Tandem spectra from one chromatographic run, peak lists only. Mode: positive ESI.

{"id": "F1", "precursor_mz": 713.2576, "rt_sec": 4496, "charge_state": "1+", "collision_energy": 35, "msms": [[353.3323,19],[359.2817,35],[527.9874,32],[555.2529,21],[564.4475,19],[577.3322,20],[583.1328,23],[653.6624,25],[654.5230,23],[668.4200,37],[677.3470,52],[681.5932,18],[694.5214,92],[695.4505,100]]}

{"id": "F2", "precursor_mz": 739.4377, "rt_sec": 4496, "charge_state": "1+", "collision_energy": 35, "msms": [[381.2822,50],[382.3539,100],[383.3555,30],[405.3768,7],[413.2864,5],[483.4894,10],[594.2833,5],[676.0745,6],[681.6797,5],[695.0994,8],[710.3900,5],[715.0386,5],[722.5657,16],[723.5981,28]]}

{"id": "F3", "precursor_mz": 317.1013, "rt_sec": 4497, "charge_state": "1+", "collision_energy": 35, "msms": [[231.0654,9],[232.2143,11],[233.0403,100]]}

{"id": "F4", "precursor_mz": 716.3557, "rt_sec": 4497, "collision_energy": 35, "msms": [[241.1755,4],[257.3057,8],[308.0933,9],[313.2675,9],[391.3040,4],[409.3350,97],[551.4053,5],[569.4322,100],[587.3329,27],[641.4226,29],[697.3823,6],[698.4951,37]]}

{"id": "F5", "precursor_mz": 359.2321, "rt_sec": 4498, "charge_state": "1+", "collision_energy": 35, "msms": [[148.0210,8],[148.9871,8],[191.0928,5],[206.1755,6],[273.2645,32],[283.2285,9],[300.2351,10],[301.2288,67],[302.2220,8],[315.2997,5],[325.3722,16],[342.2560,22],[343.2697,100],[344.3016,17]]}

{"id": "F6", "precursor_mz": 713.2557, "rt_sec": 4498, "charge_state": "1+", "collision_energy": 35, "msms": [[336.2379,19],[391.4540,19],[413.4396,22],[447.5135,20],[565.3918,30],[584.5566,27],[627.6138,28],[648.0851,35],[668.4308,67],[686.0029,20],[689.9042,23],[694.4426,78],[695.5914,100],[696.2711,36]]}

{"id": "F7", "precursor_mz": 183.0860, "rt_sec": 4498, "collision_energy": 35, "msms": [[68.9458,4],[123.0576,3],[128.9907,12],[141.9572,8],[146.9809,61],[155.0269,4],[164.9668,100]]}

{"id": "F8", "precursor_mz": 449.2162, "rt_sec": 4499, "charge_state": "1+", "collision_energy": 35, "msms": [[245.1613,13],[329.2216,9],[335.2790,5],[339.2365,7],[351.1137,5],[353.3101,7],[363.2618,5],[370.7110,8],[371.3723,26],[381.3815,11],[389.3002,6],[399.3025,42],[413.3124,29],[431.2506,100]]}

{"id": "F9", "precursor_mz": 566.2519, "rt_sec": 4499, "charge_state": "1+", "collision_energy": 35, "msms": [[259.3267,15],[318.2867,15],[334.2751,8],[386.4317,49],[387.3547,7],[388.3001,58],[419.4396,13],[420.3869,12],[445.3277,7],[463.3353,23],[491.3793,94],[547.4637,11],[548.3798,100],[549.3359,26]]}

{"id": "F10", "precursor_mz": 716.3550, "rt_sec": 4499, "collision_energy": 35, "msms": [[241.0517,6],[257.1814,7],[308.2493,11],[313.2883,5],[391.4170,6],[409.2561,100],[568.6394,4],[569.4172,94],[586.7889,5],[587.4355,17],[641.4627,23],[698.3940,37]]}

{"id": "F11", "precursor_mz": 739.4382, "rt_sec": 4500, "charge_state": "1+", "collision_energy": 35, "msms": [[381.3042,76],[382.3354,100],[383.3210,17],[404.4572,5],[405.4027,5],[483.1501,4],[594.5089,4],[612.3749,4],[613.5523,4],[621.0573,3],[640.4653,6],[674.8035,4],[722.7451,31],[723.7068,20]]}

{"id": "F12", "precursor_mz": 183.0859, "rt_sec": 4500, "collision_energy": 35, "msms": [[68.9628,4],[99.0416,3],[110.9330,3],[129.0221,11],[141.8866,8],[146.9879,67],[165.0699,100]]}

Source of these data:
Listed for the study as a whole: Petroselinum crispum, blank sample
Acquired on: LTQ-FT (Thermo Fisher Scientific)
Sample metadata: treatment: cultivation shelf grown; cultivar: Paramount; organism: Petroselinum crispum; tissue: root
Data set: LC-MS analysis of parsley
Repository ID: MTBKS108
